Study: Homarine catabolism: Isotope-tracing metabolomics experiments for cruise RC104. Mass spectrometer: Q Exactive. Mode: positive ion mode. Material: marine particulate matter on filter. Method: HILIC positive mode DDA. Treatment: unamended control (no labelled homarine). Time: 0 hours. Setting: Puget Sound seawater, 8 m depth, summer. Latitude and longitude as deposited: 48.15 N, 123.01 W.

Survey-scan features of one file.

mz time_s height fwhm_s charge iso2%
138.0427 422 1.1e4 19 - -
340.2591 422 1.1e4 23 - -
175.0015 422 1.0e4 20 - -
213.0940 422 7.9e3 39 - -
296.0510 422 7.1e3 58 - -
84.0579 424 3.3e4 27 - -
251.2227 424 6.7e3 14 - -
139.0725 426 1.6e4 16 - -
94.5458 429 2.5e4 18 - -
197.0919 429 2.1e4 29 - -
250.0795 429 1.0e4 18 - -
340.0284 429 1.0e4 21 - -
126.0914 429 6.6e3 56 - -
196.0637 430 1.3e4 17 - -
195.1226 430 1.0e4 23 - -
115.5573 430 6.3e3 11 - -
115.0592 430 6.3e3 44 - -
215.0888 432 1.2e4 10 - -
453.3428 432 6.6e3 23 - -
208.1807 432 6.2e3 15 - -
94.5461 433 2.8e4 18 - -
148.0966 433 1.8e4 30 - -
106.9718 433 1.3e4 107 - -
120.1020 433 8.8e3 17 - -
134.1061 433 7.5e3 16 - -
166.9748 435 8.6e3 55 - -
316.1879 435 7.1e3 18 - -
98.0604 435 6.2e3 19 - -
195.1225 436 8.5e3 9 - -
314.1802 436 7.8e3 16 - -
143.1542 436 6.8e3 7 - -
284.1318 436 6.4e3 9 - -
361.1600 437 3.1e4 25 - -
84.0579 437 2.9e4 9 - -
131.1623 437 8.1e3 99 - -
181.1626 437 7.9e3 31 - -
272.1423 437 7.1e3 16 - -
165.0635 437 6.8e3 14 - -
292.9077 437 6.6e3 36 - -
287.1479 439 2.6e4 19 - -
104.1073 439 2.4e4 22 - -
340.1545 439 1.7e4 19 - -
215.0873 439 1.2e4 28 - -
85.0514 439 1.1e4 25 - -
112.0620 439 1.0e4 24 - -
169.1527 439 9.1e3 28 - -
310.1286 439 8.4e3 18 - -
198.1123 439 7.9e3 66 - -
235.9127 439 7.7e3 61 - -
208.0969 440 8.5e3 18 - -
102.1280 440 7.5e3 177 - -
128.0696 441 3.2e4 19 - -
206.0456 441 2.3e4 21 - -
338.1599 441 1.2e4 18 - -
102.0553 441 6.3e3 14 - -
78.9562 443 2.2e4 105 - -
77.0733 443 2.0e4 16 - -
286.1410 443 1.5e4 30 - -
245.0951 443 9.2e3 86 - -
148.0343 443 7.8e3 72 - -
242.1165 443 6.8e3 8 - -
172.1096 443 6.7e3 15 - -
95.5459 443 6.4e3 20 - -
283.1284 444 3.2e4 25 - -
168.9459 444 1.3e4 83 - -
236.1241 444 1.0e4 16 - -
270.1207 444 9.7e3 22 - -
317.0777 444 8.8e3 40 - -
226.1035 444 7.2e3 48 - -
113.0541 445 1.4e4 41 - -
95.0493 445 1.2e4 7 - -
306.1808 445 7.9e3 16 - -
174.1851 445 7.1e3 26 - -
235.0901 447 1.2e4 11 - -
150.1124 447 1.0e4 30 - -
222.0195 447 9.6e3 25 - -
226.2104 447 8.3e3 80 - -
125.0445 447 8.0e3 21 - -
304.2477 447 7.9e3 40 - -
63.0641 447 7.4e3 22 - -
159.0302 447 7.1e3 24 - -
71.0691 447 7.0e3 16 - -
156.1495 447 6.7e3 7 - -
167.0677 447 6.3e3 38 - -
119.0833 448 2.8e4 6 - -
227.1751 448 2.5e4 24 - -
251.1023 448 1.1e4 26 - -
158.0958 448 8.7e3 22 - -
352.2589 448 7.6e3 19 - -
121.9731 448 6.7e3 41 - -
225.0292 448 6.6e3 15 - -
244.1111 450 1.7e4 17 - -
203.9554 450 1.6e4 25 - -
212.0326 450 1.2e4 79 - -
237.1958 450 7.3e3 86 - -
140.0817 450 6.5e3 31 - -
161.0919 451 2.2e4 31 - -
161.1000 451 1.6e4 12 - -
161.9986 451 1.4e4 15 - -
89.0795 451 8.3e3 88 - -
